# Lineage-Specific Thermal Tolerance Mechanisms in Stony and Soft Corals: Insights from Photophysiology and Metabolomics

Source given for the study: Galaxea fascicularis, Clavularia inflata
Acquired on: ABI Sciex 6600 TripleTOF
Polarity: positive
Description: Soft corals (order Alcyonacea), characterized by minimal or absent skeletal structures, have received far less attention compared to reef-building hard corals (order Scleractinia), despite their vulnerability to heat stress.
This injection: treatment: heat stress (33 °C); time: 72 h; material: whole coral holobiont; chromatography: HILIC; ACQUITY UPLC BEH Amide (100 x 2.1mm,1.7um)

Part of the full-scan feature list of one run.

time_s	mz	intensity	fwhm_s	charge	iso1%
371	914.903	2.4e6	4	-	-
371	704.836	2.2e6	3	-	-
371	962.826	2.2e6	3	-	-
371	794.749	2.1e6	4	-	-
371	896.853	2.1e6	4	-	-
371	210.956	2.0e6	7	-	-
371	964.687	2.0e6	4	-	-
371	900.715	2.0e6	5	-	-
371	890.941	2.0e6	4	-	-
371	824.758	1.9e6	7	-	-
371	241.975	1.9e6	3	-	-
371	825.738	1.9e6	4	-	-
371	1070.652	1.8e6	4	-	-
371	689.775	1.7e6	6	-	-
371	1017.668	1.7e6	5	-	-
371	906.762	1.6e6	5	-	-
371	667.292	1.6e6	4	-	-
371	789.795	1.5e6	3	-	-
371	868.730	1.5e6	7	-	-
371	878.719	1.5e6	3	-	-
371	879.719	1.4e6	5	-	-
371	754.249	1.2e6	5	-	-
371	524.953	1.2e6	3	-	-
371	493.013	1.2e6	15	-	-
371	548.914	1.2e6	3	-	-
371	984.683	1.2e6	6	-	-
371	1164.637	1.1e6	7	-	-
371	212.972	1.1e6	5	-	-
371	1143.634	1.1e6	5	-	-
371	972.709	1.1e6	5	-	-
371	836.740	9.8e5	5	-	-
371	573.308	9.2e5	5	-	-
371	471.877	8.8e5	4	-	-
371	318.936	8.6e5	3	-	-
371	389.875	7.8e5	7	-	-
372	817.721	1.1e7	5	1	11
372	674.806	1.1e7	7	1	30
372	731.753	8.6e6	6	1	17
372	890.705	5.7e6	7	-	-
372	806.730	5.4e6	7	-	-
372	147.115	4.4e6	7	-	-
372	912.693	3.9e6	7	-	-
372	1029.649	3.8e6	7	-	-
372	1018.659	3.1e6	8	-	-
372	659.276	3.0e6	6	-	-
372	815.748	2.7e6	7	-	-
372	1049.647	2.6e6	9	-	-
372	955.687	2.5e6	7	-	-
372	965.675	2.4e6	9	-	-
372	765.241	2.0e6	7	-	-
372	921.712	1.7e6	7	-	-
372	908.744	1.7e6	5	-	-
372	847.734	1.6e6	3	-	-
372	888.712	1.5e6	8	-	-
372	73.197	1.5e6	8	-	-
372	1005.690	1.5e6	5	1	86
372	807.230	1.5e6	4	-	-
372	1007.667	1.4e6	7	-	-
372	977.168	1.4e6	6	-	-
372	871.204	1.4e6	6	-	-
372	827.240	1.3e6	5	-	-
372	1036.691	1.3e6	7	-	-
372	785.240	1.1e6	7	-	-
372	700.277	1.1e6	4	-	-
372	1050.150	1.1e6	7	-	-
372	442.950	8.6e5	3	-	-
372	751.774	8.5e5	9	-	-
372	466.911	8.4e5	4	-	-
372	1140.676	8.3e5	5	-	-
372	302.905	8.3e5	7	-	-
373	826.739	4.9e6	7	-	-
373	742.756	4.0e6	8	-	-
373	314.903	3.3e6	9	-	-
373	700.767	2.8e6	7	-	-
373	541.819	2.8e6	6	-	-
373	712.258	2.2e6	8	2	67
373	679.273	1.9e6	7	-	-
373	860.212	1.3e6	7	2	72
373	1155.612	1.3e6	9	-	-
373	236.922	1.2e6	7	-	-
373	985.683	1.2e6	5	-	-
373	944.190	1.2e6	11	-	-
373	1030.151	1.1e6	8	-	-
373	488.843	9.4e5	10	-	-
373	426.987	9.1e5	11	-	-
373	424.888	8.3e5	7	-	-
373	329.007	3.8e6	42	-	-
373	344.984	2.4e6	11	-	-
373	910.724	1.4e6	4	-	-
373	924.185	1.2e6	6	2	55
373	318.900	1.1e6	9	-	-
373	877.747	1.1e6	7	-	-
375	83.060	6.3e6	3	-	-
375	188.128	5.5e6	9	-	-
375	281.105	1.5e6	7	-	-
375	265.112	9.0e5	9	-	-
375	347.145	1.2e7	3	1	15
375	176.128	7.7e6	6	1	9
375	274.126	5.3e6	3	-	-
375	215.052	2.7e6	3	-	-
375	356.129	9.4e5	3	-	-
375	647.779	7.9e5	8	-	-
376	193.053	1.2e7	3	-	-
376	104.107	9.6e6	3	1	7
376	177.114	1.0e6	120	-	-
377	99.044	7.4e6	4	-	-
377	180.073	4.5e6	5	-	-
377	71.013	1.6e6	3	-	-
377	89.024	1.6e6	4	-	-
377	350.181	8.9e5	3	-	-
377	72.044	8.3e5	3	-	-
377	75.044	8.2e5	4	-	-
378	232.168	6.6e6	4	-	-
378	126.077	6.0e6	5	-	-
378	80.050	1.7e6	8	-	-
378	158.081	1.0e6	3	-	-
378	196.097	8.2e5	34	-	-
378	176.118	8.1e5	100	-	-
379	220.118	7.7e6	5	1	9
379	114.091	4.4e6	72	-	-
379	162.112	1.3e7	27	1	7
379	238.129	1.1e7	6	1	8
379	174.124	2.9e6	42	-	-
379	700.761	1.1e6	3	-	-
379	180.979	1.0e6	15	-	-
380	104.107	1.2e7	11	-	-
380	83.060	7.3e6	5	-	-
380	234.097	1.3e6	2	-	-
380	200.128	1.2e6	3	-	-
380	257.036	7.9e5	9	-	-
381	126.077	8.2e6	4	-	-
381	98.071	6.4e6	9	-	-
381	258.110	6.4e6	4	-	-
381	204.134	5.4e6	26	-	-
381	190.108	2.8e6	10	-	-
381	239.026	2.4e6	13	-	-
381	236.149	1.8e6	15	-	-
381	174.103	1.1e6	125	-	-
381	217.154	1.1e6	4	-	-
381	165.114	8.4e5	111	-	-
381	122.071	6.0e6	21	-	-
381	101.060	5.6e6	5	-	-
381	163.079	4.7e6	3	-	-
381	101.071	4.0e6	17	-	-
381	84.056	3.8e6	24	-	-
381	130.050	2.6e6	2	-	-
381	159.077	1.3e6	15	-	-
381	303.155	8.2e5	30	-	-
382	131.034	9.1e6	3	-	-
382	174.076	5.9e6	5	-	-
382	280.092	2.1e6	3	-	-
382	253.999	1.2e6	5	-	-
382	85.028	8.4e5	3	-	-
383	148.061	8.0e6	5	-	-
383	177.087	4.2e6	15	1	8
383	261.108	3.8e6	5	1	18
383	84.045	3.6e6	5	-	-
383	171.076	3.3e6	39	-	-
383	214.006	3.0e6	4	-	-
383	192.132	2.7e6	21	-	-
383	192.112	2.5e6	25	-	-
383	329.058	1.9e6	19	-	-
383	127.073	1.4e6	9	-	-
383	296.009	1.4e6	5	-	-
383	303.119	1.3e6	3	-	-
383	243.098	1.2e6	7	-	-
383	359.963	1.0e6	3	-	-
383	214.144	9.4e5	6	-	-
383	319.970	9.1e5	5	-	-
383	98.071	7.3e6	6	-	-
383	175.072	1.1e6	5	-	-
383	102.055	8.8e5	10	-	-
384	347.145	1.3e7	3	1	15
384	245.113	1.3e7	25	1	13
384	192.134	2.4e6	7	-	-
384	229.118	1.7e6	3	-	-
384	160.106	1.1e6	62	-	-
385	126.077	8.1e6	3	-	-
385	282.118	5.7e6	3	-	-
385	248.095	2.0e6	5	-	-
385	190.144	1.7e6	31	-	-
385	220.064	1.3e6	4	-	-
385	270.156	2.0e6	6	-	-
385	88.076	1.9e6	9	-	-
385	365.106	1.8e6	5	-	-
385	230.139	1.3e6	6	-	-
385	223.108	1.1e6	5	-	-
385	146.067	9.8e5	30	-	-
386	276.144	1.1e7	3	1	11
386	96.056	4.6e6	13	-	-
386	182.079	3.4e6	27	1	9
386	189.113	9.7e5	118	-	-
386	242.114	8.1e5	7	-	-
387	83.061	7.9e6	7	-	-
387	148.097	2.7e6	48	-	-
387	192.135	2.5e6	26	-	-
387	203.052	7.8e5	5	-	-
387	279.170	1.1e6	5	-	-
387	192.138	9.9e5	27	-	-
388	352.160	1.3e6	3	-	-
